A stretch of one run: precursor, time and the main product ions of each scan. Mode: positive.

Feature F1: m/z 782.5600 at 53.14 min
184.032 159
389.300 15
390.302 47
391.340 16
392.297 46
393.318 67
394.315 32
599.561 54
627.582 22
641.638 999
723.553 290
764.661 27

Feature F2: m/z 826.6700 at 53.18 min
184.023 339
184.972 40
341.304 23
627.570 999
641.613 48
646.770 30
664.723 21
683.681 10
684.778 11
685.629 127
725.622 22
766.670 12
767.568 66
768.608 13
771.398 19
783.580 78
784.660 36
808.700 196

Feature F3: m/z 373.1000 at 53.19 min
91.057 142
93.054 59
185.069 33
219.957 32
268.997 42
270.974 58
283.049 34
285.008 224
286.008 145
287.005 999
316.320 45
339.848 27
341.042 40
357.065 297

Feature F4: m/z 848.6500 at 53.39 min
184.009 999
184.986 36
538.606 24
549.583 61
552.473 49
575.544 42
577.602 76
649.564 35
662.679 21
663.774 136
665.568 28
707.652 313
747.545 68
788.639 131
789.617 231
790.583 45
830.719 52
831.738 35

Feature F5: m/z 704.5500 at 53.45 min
95.085 17
109.101 10
184.073 999
185.076 98
239.234 12
257.246 28
266.284 12
294.314 48
313.272 618
339.289 14
340.291 24
341.303 87
364.259 17
392.290 108

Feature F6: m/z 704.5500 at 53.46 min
184.018 165
185.002 25
313.265 200
341.293 35
364.261 145
365.265 34
366.246 21
392.281 999
392.924 38
563.571 26
686.588 178

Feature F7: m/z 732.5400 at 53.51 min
184.009 999
294.369 10
339.260 120
340.284 191
341.257 128
364.255 39
365.252 66
366.268 28
367.353 14
368.431 18
369.291 12
392.287 519
393.299 894
394.290 556
591.588 967
592.421 14
714.597 259

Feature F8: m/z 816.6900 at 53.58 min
184.032 999
185.026 180
186.031 84
631.599 56
757.576 51
773.585 12
797.752 115
798.738 117

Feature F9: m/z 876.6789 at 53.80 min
184.028 999
564.494 27
577.641 209
579.631 19
603.681 94
605.609 28
690.735 28
691.744 100
693.688 54
733.745 30
734.753 55
735.689 502
745.676 57
775.645 20
794.665 27
817.682 28
858.822 29
859.816 38

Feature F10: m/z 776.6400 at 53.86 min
184.036 999
185.019 248
186.007 77
385.276 110
387.275 24
390.280 54
392.300 312
591.569 15
635.628 22
652.644 155
733.542 32
758.572 67

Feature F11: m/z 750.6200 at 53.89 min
184.025 999
185.011 311
186.036 135
266.312 30
359.250 66
361.262 148
364.245 769
365.239 62
366.227 22
386.404 18
387.294 380
390.258 543
392.294 245
511.471 13
609.545 103
626.632 22
707.622 31
732.586 279

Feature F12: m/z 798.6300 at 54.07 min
184.032 999
185.028 56
459.278 41
460.276 32
530.480 20
599.630 23
613.579 64
615.700 23
636.699 15
657.637 554
658.580 15
664.626 27
738.676 220
739.571 364
740.452 20
755.492 83
756.549 17
780.658 35

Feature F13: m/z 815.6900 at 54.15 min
184.034 999
185.035 206
186.035 68
629.629 36
630.604 223
661.708 11
756.668 12
757.580 38
773.681 15
796.750 18
797.722 258
815.693 11

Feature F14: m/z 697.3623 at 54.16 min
167.102 12
305.278 162
311.365 39
323.306 999
340.015 214
473.290 31
529.369 62
551.689 13
557.587 17
573.599 45
585.527 23
599.583 32
623.547 16
640.782 17
641.515 326
678.737 50
680.125 965
680.775 36

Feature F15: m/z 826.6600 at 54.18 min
184.016 984
185.005 84
185.953 16
341.375 18
627.585 999
641.663 44
643.538 11
646.747 10
685.675 111
725.623 19
728.727 15
766.603 22
767.605 80
783.630 24
808.693 60
809.643 14

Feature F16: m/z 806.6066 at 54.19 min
91.054 24
93.070 31
95.085 36
107.085 30
109.101 21
119.085 25
121.101 24
131.085 22
133.101 25
135.116 17
147.116 17
184.073 999
185.076 18
322.346 74
361.271 31
387.287 413
420.322 128
446.337 16

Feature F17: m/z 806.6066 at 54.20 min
184.019 119
322.326 17
361.277 31
387.283 343
392.283 49
415.300 26
418.356 15
420.333 999
421.391 20
446.360 191
510.306 18
607.565 21
665.615 128
747.563 29
788.645 160

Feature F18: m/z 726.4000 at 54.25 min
333.321 97
334.344 252
339.981 199
340.977 67
351.352 377
352.340 999
362.244 31
363.281 95
364.246 296
365.262 107
366.239 47
390.265 39
585.551 47
666.544 65
667.509 41
683.554 40
707.922 51
709.278 816

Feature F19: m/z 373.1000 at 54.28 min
91.057 194
93.054 40
149.044 28
151.039 19
181.832 19
268.996 37
269.113 19
270.974 88
281.048 18
283.046 40
285.008 255
286.008 165
287.005 999
301.058 67
316.319 32
341.034 31
349.035 18
357.066 558

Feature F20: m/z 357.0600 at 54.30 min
91.057 199
92.057 14
93.054 39
268.994 41
269.976 15
270.974 73
285.008 280
286.009 276
287.005 999
341.035 34

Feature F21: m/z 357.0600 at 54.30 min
135.075 16
207.089 16
266.993 254
267.965 260
268.975 999
269.888 25
270.902 44
284.990 28
285.969 38
287.034 120
301.258 10
338.405 11
339.225 47
340.232 32
341.042 89

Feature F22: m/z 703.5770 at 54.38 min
184.027 999
184.891 31
339.273 80
340.278 91
364.254 353
365.251 307
390.259 14
391.324 12
392.337 13
393.312 14
685.581 236
686.530 13

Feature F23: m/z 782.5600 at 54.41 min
184.053 330
364.267 52
390.285 62
391.344 95
392.304 242
393.310 57
419.363 28
420.357 61
421.331 93
422.341 55
446.354 35
599.550 100
602.642 235
620.650 109
627.594 34
641.636 999
723.534 510
764.656 88

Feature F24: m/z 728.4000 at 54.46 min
333.389 61
334.310 185
335.371 45
337.262 124
339.349 184
342.020 198
351.362 211
352.339 973
353.342 220
354.378 188
364.350 87
365.348 129
390.265 999
392.244 471
669.511 197
685.574 72
710.524 383
711.460 891

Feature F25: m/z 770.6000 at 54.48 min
184.010 883
184.975 43
378.250 25
390.275 71
404.263 31
432.332 67
504.434 24
565.588 17
587.671 23
627.566 36
628.600 62
629.588 999
630.247 32
710.657 51
711.564 591
727.545 53
752.567 52
753.523 25

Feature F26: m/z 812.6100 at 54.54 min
184.025 376
185.000 28
207.955 33
341.370 21
605.578 44
627.585 999
628.529 37
629.579 19
671.676 51
714.710 24
725.667 41
730.359 35
751.652 14
752.645 161
753.600 150
794.758 23
812.601 26

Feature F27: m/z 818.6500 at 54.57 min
184.009 999
185.011 181
185.996 54
236.055 19
385.351 43
434.340 149
463.372 31
506.062 14
633.620 391
677.637 57
703.554 15
758.566 11
759.576 165
760.528 11
775.628 42
799.911 15
800.810 68
801.716 13

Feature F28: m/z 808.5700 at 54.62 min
184.033 279
363.294 41
390.306 21
420.335 30
421.340 38
422.329 19
446.354 181
447.367 15
537.555 13
616.654 27
625.568 39
628.657 421
630.665 45
646.655 176
667.644 999
668.483 17
749.561 186
790.676 53

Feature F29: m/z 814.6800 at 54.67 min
184.020 999
185.017 92
629.568 176
755.631 19
795.729 67
796.720 174

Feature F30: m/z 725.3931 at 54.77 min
333.331 266
340.007 196
351.341 999
352.136 14
364.353 19
365.290 10
706.840 20
708.338 608

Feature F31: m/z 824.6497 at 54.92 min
184.011 625
184.961 18
397.444 14
538.537 12
551.556 39
625.578 33
639.692 37
641.614 13
643.698 35
644.692 22
661.696 15
683.634 999
684.373 35
764.638 38
765.597 48
781.709 16
807.593 11

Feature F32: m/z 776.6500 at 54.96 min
184.007 618
184.999 159
186.072 56
294.256 18
385.260 367
387.252 76
390.274 196
391.291 16
392.269 999
393.263 21
577.603 69
591.555 214
633.603 65
634.638 86
635.611 830
652.623 92
733.546 59
758.585 174

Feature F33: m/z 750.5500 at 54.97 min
184.018 484
185.019 143
186.051 52
266.334 33
359.325 90
361.263 183
364.266 999
365.277 66
366.296 31
371.050 227
372.037 92
387.294 475
390.267 757
392.287 329
609.517 164
626.599 150
707.563 56
732.557 345

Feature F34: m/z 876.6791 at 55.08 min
184.021 534
185.085 13
549.542 11
577.526 190
579.610 16
603.550 80
605.552 23
691.720 105
693.703 21
735.689 999
740.729 38
745.742 31
791.781 12
794.737 19
808.654 17
817.596 24
858.634 17
859.802 48

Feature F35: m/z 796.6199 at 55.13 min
184.012 999
184.976 41
390.270 14
523.480 28
551.602 15
604.619 15
613.554 29
616.605 192
618.580 22
634.636 74
654.611 14
655.584 744
656.265 26
736.589 52
737.571 506
753.556 119
778.684 26
779.550 37

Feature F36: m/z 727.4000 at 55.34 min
334.387 81
335.412 134
340.085 147
341.069 73
342.054 225
351.336 914
352.398 450
353.334 573
363.258 171
364.272 833
365.338 521
366.324 102
391.352 100
586.656 192
667.638 154
668.544 778
709.678 520
710.489 999

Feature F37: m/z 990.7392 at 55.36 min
430.342 170
565.670 168
612.193 151
648.865 528
668.781 195
681.550 154
689.759 174
691.573 287
717.814 193
718.806 148
736.794 147
838.757 518
868.994 160
930.699 195
946.693 150
972.762 999
973.845 628
981.182 638

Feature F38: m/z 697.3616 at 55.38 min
209.244 13
305.309 184
310.233 18
311.269 58
323.310 999
340.001 233
527.497 17
529.504 11
551.650 25
573.530 87
585.522 12
599.554 42
623.612 41
638.501 12
641.458 273
653.780 13
679.499 417
680.409 737

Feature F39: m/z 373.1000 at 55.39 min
91.057 157
93.054 30
149.044 34
189.852 15
224.989 18
257.305 17
259.095 16
268.993 40
269.978 18
270.974 76
283.048 24
285.008 268
286.009 178
287.005 999
301.058 61
316.318 19
341.036 39
357.065 521

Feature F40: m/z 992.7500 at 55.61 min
323.345 228
606.569 249
662.679 220
663.819 460
738.590 234
740.344 224
774.663 303
812.860 233
850.758 216
856.648 999
858.680 264
887.164 302
907.501 589
910.740 408
955.114 352
974.901 920
975.727 818
976.987 218

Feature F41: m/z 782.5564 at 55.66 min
184.021 375
363.297 99
390.296 32
391.332 163
392.307 422
393.283 44
394.390 23
420.336 418
421.313 36
422.313 21
599.545 182
602.633 92
620.645 50
627.590 28
641.631 308
723.549 999
724.569 33
764.654 133

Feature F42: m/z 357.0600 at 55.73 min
91.057 183
92.057 17
93.054 32
267.997 14
268.994 46
269.978 21
270.974 78
285.008 292
286.009 262
287.005 999
341.035 37

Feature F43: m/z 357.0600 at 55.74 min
135.128 14
266.981 254
268.007 347
268.997 999
270.158 19
270.986 30
285.016 34
286.024 34
287.015 115
339.348 56
340.057 33
341.085 95
357.055 77

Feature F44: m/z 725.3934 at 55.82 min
267.261 17
333.332 265
339.996 211
351.317 999
361.264 124
362.255 202
364.245 564
365.244 460
584.522 20
601.607 20
627.552 36
666.493 183
669.526 73
681.486 27
682.547 43
706.589 31
707.710 313
708.408 447

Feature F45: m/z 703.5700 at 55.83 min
184.037 999
184.823 34
339.308 62
340.291 75
364.268 280
365.270 238
391.349 10
605.662 13
685.607 247
686.619 11

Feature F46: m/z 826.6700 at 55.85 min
184.004 740
184.914 29
341.321 19
538.320 16
627.567 999
628.467 21
641.622 40
683.718 30
684.652 55
685.647 855
725.569 30
728.670 18
766.793 13
767.574 56
770.662 28
783.548 13
808.677 31

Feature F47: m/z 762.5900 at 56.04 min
184.077 999
185.063 209
186.073 70
378.345 21
385.477 11
524.515 11
577.592 229
621.703 26
744.706 11

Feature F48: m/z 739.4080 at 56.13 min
265.278 105
303.305 63
339.969 172
347.367 277
362.312 47
365.346 999
378.253 136
379.289 93
401.231 62
457.352 45
475.245 54
598.620 70
603.564 164
614.827 54
680.606 46
683.619 52
721.739 137
722.405 427

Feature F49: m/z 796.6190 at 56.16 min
184.029 999
184.917 55
392.299 149
405.403 67
459.257 59
523.491 73
604.641 41
616.641 654
618.649 86
634.670 266
655.612 899
656.273 42
736.585 49
737.619 769
753.635 78
778.586 68
779.565 53
796.608 78

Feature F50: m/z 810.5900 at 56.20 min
184.038 999
389.315 46
390.310 85
391.366 51
420.321 150
421.324 250
422.351 117
625.563 199
627.577 153
629.652 42
630.675 241
648.683 111
669.654 354
750.583 212
751.568 927
752.557 43
792.654 84
793.564 50

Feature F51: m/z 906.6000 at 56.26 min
184.118 179
283.092 135
287.079 176
527.406 116
605.738 109
607.621 153
633.648 117
646.580 999
770.729 727
782.652 168
819.636 410
821.685 157
824.680 158
838.680 160
846.882 109
863.698 123
888.572 487
889.714 284

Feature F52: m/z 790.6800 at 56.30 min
184.014 952
185.005 128
186.013 15
605.598 999
649.551 92
731.583 22
747.637 20
771.783 14
772.727 66

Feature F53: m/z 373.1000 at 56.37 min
91.057 190
93.054 30
109.113 21
140.045 26
147.976 21
149.044 35
160.826 22
210.971 20
230.033 21
268.995 31
270.976 55
278.764 21
285.008 257
286.008 155
287.005 999
301.058 59
341.031 24
357.066 488

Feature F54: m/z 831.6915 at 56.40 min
184.028 999
184.925 44
447.457 16
632.671 15
646.704 18
649.600 14
668.684 43
669.699 234
690.782 22
705.602 40
745.569 30
772.573 57
773.566 78
787.615 34
788.584 74
789.699 31
813.740 371
814.628 18

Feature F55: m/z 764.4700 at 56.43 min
97.101 14
146.981 49
184.072 999
185.076 192
186.077 137
294.317 12
322.346 34
328.268 11
640.596 128
725.705 11

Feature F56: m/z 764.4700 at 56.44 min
184.004 999
185.004 262
186.032 120
322.017 201
323.016 56
378.282 166
387.326 68
389.408 120
390.397 375
404.401 23
407.420 277
408.407 840
579.589 149
605.696 28
623.540 470
640.643 380
705.587 39
747.340 416

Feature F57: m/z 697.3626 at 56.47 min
151.134 20
305.377 193
309.214 29
311.276 79
323.307 999
340.007 269
409.427 27
551.673 31
573.596 152
585.481 26
599.494 116
640.647 21
641.579 315
678.687 36
679.800 320
680.412 681
681.448 24
688.696 33

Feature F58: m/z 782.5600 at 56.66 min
184.023 496
363.290 43
390.280 27
391.313 47
392.309 133
393.301 37
420.329 178
421.334 31
599.554 188
601.652 52
602.639 93
620.636 37
627.581 35
641.608 198
723.520 999
738.623 89
739.602 50
764.653 67

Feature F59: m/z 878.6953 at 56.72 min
184.023 999
185.007 23
577.622 26
578.664 12
579.591 41
592.492 43
605.669 33
695.728 25
737.678 88
761.730 14
791.514 11
796.642 10
819.708 18
861.817 15

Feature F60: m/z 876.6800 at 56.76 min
183.981 999
526.358 32
566.530 40
575.598 31
576.656 14
577.559 243
579.543 16
603.576 149
691.749 86
693.747 42
735.690 128
740.664 31
745.688 20
794.631 22
808.734 14
817.712 58
858.748 33
859.815 67

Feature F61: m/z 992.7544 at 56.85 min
309.376 41
635.803 27
650.714 41
668.683 999
669.484 31
691.767 34
719.814 23
766.598 32
830.687 355
831.331 38
843.761 28
856.641 126
857.350 30
907.584 32
957.732 29
974.783 134
975.831 107
981.108 34

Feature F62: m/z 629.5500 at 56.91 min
163.155 40
262.219 258
263.216 82
264.236 785
265.225 31
267.252 58
271.204 132
289.306 66
341.299 999
342.295 434
343.304 257
345.264 233
408.460 42
537.530 40
555.603 30
573.572 33
611.396 95
612.511 66

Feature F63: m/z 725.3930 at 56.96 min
333.324 266
340.070 256
351.333 999
361.270 233
362.268 273
364.251 884
365.246 762
366.163 28
584.665 21
601.600 53
613.508 28
627.566 58
666.513 472
669.536 366
681.533 40
682.556 67
707.518 406
708.389 578

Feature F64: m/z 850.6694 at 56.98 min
184.073 210
484.323 7
688.618 7
850.671 999

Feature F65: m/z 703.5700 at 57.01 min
184.037 999
339.283 38
340.279 35
364.224 148
365.248 123
685.579 193
686.646 11

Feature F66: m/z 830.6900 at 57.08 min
184.009 999
184.982 177
186.054 43
446.375 22
631.616 35
645.684 45
647.686 25
649.639 20
650.738 52
668.685 143
689.648 154
771.567 109
787.618 176
788.691 61
812.125 29
812.768 400
813.746 26
830.683 34

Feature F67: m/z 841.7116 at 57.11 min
184.017 999
184.993 16
339.958 28
655.614 14
656.605 141
700.693 24
717.662 58
718.727 17
781.677 17
782.643 21
783.692 13
823.737 292
824.514 18

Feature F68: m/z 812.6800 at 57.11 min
184.072 952
185.076 48
207.997 83
252.267 179
253.271 146
254.274 33
264.267 999
265.271 866
266.274 239
282.278 75
283.281 66
385.383 26
620.620 28
630.617 25
631.617 42
632.623 165
634.636 79
650.630 36

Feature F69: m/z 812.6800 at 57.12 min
184.036 40
264.246 30
265.250 28
385.392 17
619.692 34
620.698 56
627.611 158
630.701 188
631.712 610
632.690 999
633.702 75
634.700 91
648.711 69
649.702 287
650.679 430
651.346 19
753.624 29
794.721 20

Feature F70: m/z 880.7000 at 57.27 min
184.006 999
185.003 260
186.063 77
283.113 34
287.026 54
579.674 82
593.617 41
607.500 62
621.583 153
739.781 99
793.700 95
794.641 46
798.711 37
812.715 30
821.742 82
837.700 46
862.647 37
863.673 149

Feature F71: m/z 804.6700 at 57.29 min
184.013 999
185.013 259
186.048 67
385.264 50
418.350 17
420.308 142
605.587 516
619.600 63
621.602 22
663.666 125
680.722 174
681.742 19
745.514 118
746.524 14
761.664 39
786.604 73
787.687 18
804.676 58

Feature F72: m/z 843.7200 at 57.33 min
184.008 999
184.993 234
186.028 58
459.282 71
505.234 125
506.345 17
658.683 52
681.735 34
689.720 24
718.645 27
719.637 23
729.512 28
783.684 17
784.707 39
785.664 44
824.757 79
825.723 358
826.671 41

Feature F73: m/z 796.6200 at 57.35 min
184.013 999
184.982 50
459.250 27
521.502 271
523.482 86
525.452 76
537.560 36
551.477 133
613.535 27
616.641 116
634.624 41
655.616 483
736.561 37
737.583 435
753.611 29
763.691 19
778.738 44
779.625 91

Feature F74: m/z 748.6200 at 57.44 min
184.026 999
185.005 77
186.068 20
364.253 292
385.260 117
390.282 27
510.513 12
563.631 22
605.591 11
606.673 15
607.612 137
705.541 14
730.557 53

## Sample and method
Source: Homo sapiens
Mass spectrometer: LTQ Orbitrap Velos
Preparation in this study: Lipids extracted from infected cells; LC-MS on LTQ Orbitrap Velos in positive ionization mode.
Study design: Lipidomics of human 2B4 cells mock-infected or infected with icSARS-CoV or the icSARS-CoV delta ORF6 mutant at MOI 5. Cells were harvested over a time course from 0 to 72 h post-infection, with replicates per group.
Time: 12 h post-infection
Treatment: icSARS-CoV infection
Method: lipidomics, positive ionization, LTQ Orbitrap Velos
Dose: MOI 5
Material: cells
Strain: 2B4
Dataset: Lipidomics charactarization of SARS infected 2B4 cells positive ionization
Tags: proteomics
